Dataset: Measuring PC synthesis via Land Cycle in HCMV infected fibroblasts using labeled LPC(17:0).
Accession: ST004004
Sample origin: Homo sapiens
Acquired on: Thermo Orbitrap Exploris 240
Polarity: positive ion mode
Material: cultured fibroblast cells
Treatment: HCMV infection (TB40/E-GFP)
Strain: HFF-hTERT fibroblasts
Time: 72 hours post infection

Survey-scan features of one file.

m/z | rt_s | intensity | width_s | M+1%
394.1670 | 325 | 1.7e5 | 14 | -
372.3473 | 325 | 1.7e5 | 23 | -
228.1958 | 325 | 1.6e5 | 4 | -
329.3051 | 325 | 1.4e5 | 6 | 26
699.4970 | 325 | 1.0e5 | 6 | 54
350.3315 | 325 | 9.3e4 | 6 | -
367.2820 | 326 | 5.1e5 | 6 | 24
351.2870 | 326 | 4.3e5 | 6 | 23
332.3209 | 326 | 1.5e5 | 5 | 23
830.6205 | 326 | 1.2e5 | 4 | 55
523.3600 | 326 | 1.0e5 | 11 | -
327.2894 | 327 | 3.0e5 | 6 | -
560.3712 | 327 | 1.1e5 | 6 | 36
369.3476 | 327 | 4.3e5 | 6 | 26
593.4424 | 327 | 3.8e5 | 5 | 56
419.2366 | 327 | 2.7e5 | 5 | 35
439.3394 | 327 | 1.8e5 | 6 | 33
270.2792 | 328 | 5.7e5 | 6 | 18
425.4102 | 328 | 3.4e5 | 6 | 30
966.6301 | 328 | 2.0e5 | 4 | 65
786.5941 | 328 | 1.7e5 | 4 | 39
311.2945 | 328 | 9.2e4 | 8 | -
571.4292 | 329 | 3.1e5 | 4 | 59
398.3629 | 329 | 2.5e5 | 26 | -
450.3789 | 329 | 2.0e5 | 5 | 30
635.4893 | 329 | 1.3e5 | 4 | 66
328.3211 | 329 | 1.2e5 | 6 | -
455.3344 | 329 | 1.0e6 | 5 | 25
433.3524 | 329 | 9.6e4 | 5 | -
415.3419 | 330 | 4.7e5 | 6 | 25
296.2948 | 330 | 1.6e5 | 6 | -
554.4417 | 330 | 1.3e5 | 5 | 40
475.3032 | 330 | 3.3e5 | 6 | 29
549.4159 | 330 | 3.3e5 | 4 | 62
742.5678 | 330 | 2.2e5 | 4 | 37
379.2480 | 330 | 1.8e5 | 5 | 36
497.2852 | 330 | 1.1e5 | 6 | 39
453.3211 | 331 | 3.2e5 | 6 | 27
361.1672 | 331 | 1.1e5 | 8 | -
265.2526 | 332 | 3.7e5 | 7 | 19
